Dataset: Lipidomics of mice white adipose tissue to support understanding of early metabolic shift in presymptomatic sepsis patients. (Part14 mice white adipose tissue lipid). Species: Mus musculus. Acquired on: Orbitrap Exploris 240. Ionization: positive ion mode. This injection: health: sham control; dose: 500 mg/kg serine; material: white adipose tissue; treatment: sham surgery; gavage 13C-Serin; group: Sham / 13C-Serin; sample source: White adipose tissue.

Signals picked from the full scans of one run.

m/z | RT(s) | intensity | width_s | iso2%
1296.146 | 824 | 1.2e6 | 3 | -
683.498 | 824 | 1.1e6 | 3 | -
621.529 | 824 | 1.0e6 | 3 | -
363.253 | 824 | 1.0e6 | 3 | -
888.646 | 824 | 9.8e5 | 4 | -
726.651 | 824 | 8.7e5 | 3 | -
835.667 | 824 | 7.7e5 | 7 | -
707.619 | 824 | 4.9e6 | 3 | -
729.600 | 824 | 2.3e6 | 3 | -
848.619 | 824 | 2.1e6 | 4 | -
831.694 | 824 | 2.0e6 | 4 | -
1298.144 | 824 | 1.8e6 | 3 | 52
653.512 | 824 | 1.7e6 | 11 | -
1352.206 | 824 | 1.5e6 | 3 | -
539.503 | 824 | 1.1e6 | 7 | -
766.692 | 824 | 8.9e5 | 6 | -
859.725 | 825 | 2.4e6 | 5 | -
753.600 | 825 | 2.1e6 | 10 | -
980.332 | 825 | 1.8e6 | 4 | 60
688.613 | 825 | 1.7e6 | 4 | -
691.571 | 825 | 1.7e6 | 9 | -
896.638 | 825 | 8.4e5 | 3 | -
639.575 | 826 | 4.5e6 | 4 | -
643.527 | 826 | 2.3e6 | 5 | -
653.571 | 826 | 7.4e5 | 3 | -
889.234 | 826 | 6.7e5 | 3 | -
695.522 | 826 | 6.7e5 | 5 | -
740.619 | 827 | 4.3e6 | 3 | -
612.592 | 827 | 1.5e6 | 9 | -
644.562 | 827 | 1.3e6 | 4 | -
1190.316 | 827 | 9.9e5 | 3 | -
826.676 | 827 | 8.3e5 | 3 | -
658.577 | 827 | 7.1e5 | 4 | -
754.600 | 827 | 2.0e6 | 9 | -
674.606 | 827 | 1.2e6 | 3 | -
503.444 | 827 | 7.5e5 | 5 | -
751.587 | 828 | 2.8e6 | 5 | -
803.696 | 828 | 2.8e6 | 10 | -
679.570 | 828 | 2.2e6 | 4 | -
848.719 | 828 | 1.4e6 | 3 | -
692.659 | 828 | 1.1e6 | 6 | -
692.648 | 828 | 1.1e6 | 5 | -
1059.256 | 828 | 9.8e5 | 5 | 60
767.559 | 828 | 9.0e5 | 5 | -
878.722 | 828 | 8.8e5 | 3 | -
683.523 | 828 | 7.7e5 | 3 | -
790.691 | 828 | 5.6e6 | 9 | -
688.587 | 828 | 3.6e6 | 3 | -
822.661 | 828 | 3.4e6 | 3 | -
739.585 | 828 | 3.0e6 | 5 | -
688.622 | 828 | 2.1e6 | 3 | -
620.598 | 828 | 1.4e6 | 5 | -
431.316 | 828 | 1.3e6 | 3 | -
1058.256 | 828 | 7.5e5 | 7 | -
739.729 | 828 | 7.5e5 | 3 | -
634.541 | 829 | 5.7e6 | 4 | -
203.179 | 829 | 5.3e6 | 4 | -
240.269 | 829 | 4.7e6 | 4 | -
605.514 | 829 | 3.9e6 | 3 | 11
830.709 | 829 | 1.7e6 | 3 | -
1424.119 | 829 | 1.2e6 | 5 | -
576.571 | 829 | 1.1e6 | 4 | -
727.584 | 829 | 8.2e5 | 4 | -
519.477 | 830 | 4.1e6 | 4 | -
598.541 | 830 | 3.8e6 | 7 | -
742.599 | 830 | 3.2e6 | 5 | -
832.664 | 830 | 2.2e6 | 4 | 17
794.682 | 830 | 2.2e6 | 3 | -
594.582 | 830 | 2.0e6 | 5 | -
872.639 | 830 | 1.9e6 | 6 | -
905.681 | 830 | 1.6e6 | 4 | -
1398.101 | 830 | 1.3e6 | 3 | -
1232.001 | 830 | 1.3e6 | 3 | 66
1329.066 | 830 | 1.2e6 | 3 | -
205.195 | 830 | 1.1e6 | 3 | -
1086.160 | 830 | 9.5e5 | 3 | 81
581.514 | 830 | 8.9e5 | 5 | -
628.551 | 830 | 8.6e5 | 5 | -
1302.044 | 830 | 8.0e5 | 4 | 70
927.663 | 830 | 7.8e5 | 3 | -
566.549 | 830 | 7.7e5 | 4 | -
536.504 | 830 | 7.1e5 | 3 | -
792.708 | 830 | 5.9e6 | 5 | -
1236.177 | 830 | 5.4e6 | 4 | -
1176.210 | 830 | 4.9e6 | 5 | -
741.599 | 830 | 4.1e6 | 4 | -
672.591 | 830 | 3.4e6 | 4 | -
1292.239 | 830 | 3.2e6 | 4 | -
1074.287 | 830 | 3.1e6 | 3 | 91
1234.271 | 830 | 2.9e6 | 5 | 43
638.608 | 830 | 2.9e6 | 9 | -
799.640 | 830 | 2.7e6 | 3 | -
800.611 | 830 | 2.4e6 | 4 | -
1232.273 | 830 | 2.2e6 | 5 | -
757.574 | 830 | 1.0e6 | 5 | -
864.646 | 830 | 8.6e5 | 4 | -
715.623 | 830 | 6.9e5 | 3 | -
789.684 | 831 | 5.5e6 | 5 | -
784.668 | 831 | 4.8e6 | 4 | -
806.648 | 831 | 1.7e6 | 5 | -
